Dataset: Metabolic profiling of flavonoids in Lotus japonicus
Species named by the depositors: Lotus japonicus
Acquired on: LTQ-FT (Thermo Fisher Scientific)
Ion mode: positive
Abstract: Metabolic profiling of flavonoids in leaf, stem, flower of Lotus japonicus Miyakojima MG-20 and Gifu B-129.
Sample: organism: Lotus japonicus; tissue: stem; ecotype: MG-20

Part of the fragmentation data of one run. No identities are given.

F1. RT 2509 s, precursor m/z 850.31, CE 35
**8–33 %** 339.21 / 341.00 / 368.86 / 369.09 / 370.79 / 371.00 / 736.62 / 736.99
**> 33 %** 766.87 / 814.79

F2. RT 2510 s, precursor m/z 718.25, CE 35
**8–33 %** 262.96 / 329.92 / 357.09 / 385.01 / 388.11 / 578.98 / 699.12
**> 33 %** 208.96 / 387.10 / 417.01

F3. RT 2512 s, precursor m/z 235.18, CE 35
**≤ 8 %** 86.98 / 194.81
**> 33 %** 85.91

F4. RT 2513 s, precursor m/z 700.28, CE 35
**8–33 %** 302.98 / 320.94 / 338.84 / 501.21 / 680.88 / 681.15 / 681.89 / 683.04
**> 33 %** 356.77 / 518.55

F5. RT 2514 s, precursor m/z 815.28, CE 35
**8–33 %** 306.90 / 338.99 / 345.90 / 438.87 / 440.85 / 441.87 / 457.28 / 533.97
**> 33 %** 437.88 / 439.83

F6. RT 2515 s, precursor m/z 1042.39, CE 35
**> 33 %** 502.71 / 502.93 / 540.77 / 664.56 / 765.59 / 796.75 / 1004.92 / 1005.18 / 1023.93 / 1024.14

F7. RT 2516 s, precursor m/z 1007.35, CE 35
**> 33 %** 826.94 / 830.22 / 844.91 / 961.01 / 963.00 / 963.33 / 970.90 / 984.06 / 987.15 / 989.18

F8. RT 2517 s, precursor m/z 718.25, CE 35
**8–33 %** 262.96 / 329.95 / 384.87 / 388.08 / 416.34 / 416.89 / 579.07 / 700.70
**> 33 %** 208.99 / 387.05

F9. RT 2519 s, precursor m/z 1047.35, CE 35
**≤ 8 %** 527.06 / 543.14 / 1018.23 / 1030.14 / 1030.39
**8–33 %** 690.14 / 1017.07 / 1017.30 / 1029.23
**> 33 %** 689.14

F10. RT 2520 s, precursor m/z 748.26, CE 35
**≤ 8 %** 311.83 / 311.99 / 384.87 / 418.14 / 582.93 / 626.18 / 729.05
**8–33 %** 329.95 / 609.10
**> 33 %** 417.04

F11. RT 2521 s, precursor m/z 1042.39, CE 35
**> 33 %** 489.08 / 664.46 / 664.75 / 676.82 / 778.91 / 826.78 / 865.38 / 988.93 / 1005.04 / 1013.49

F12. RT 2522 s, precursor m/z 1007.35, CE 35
**> 33 %** 828.98 / 843.85 / 844.82 / 953.23 / 961.07 / 963.09 / 963.32 / 964.30 / 986.92 / 989.05
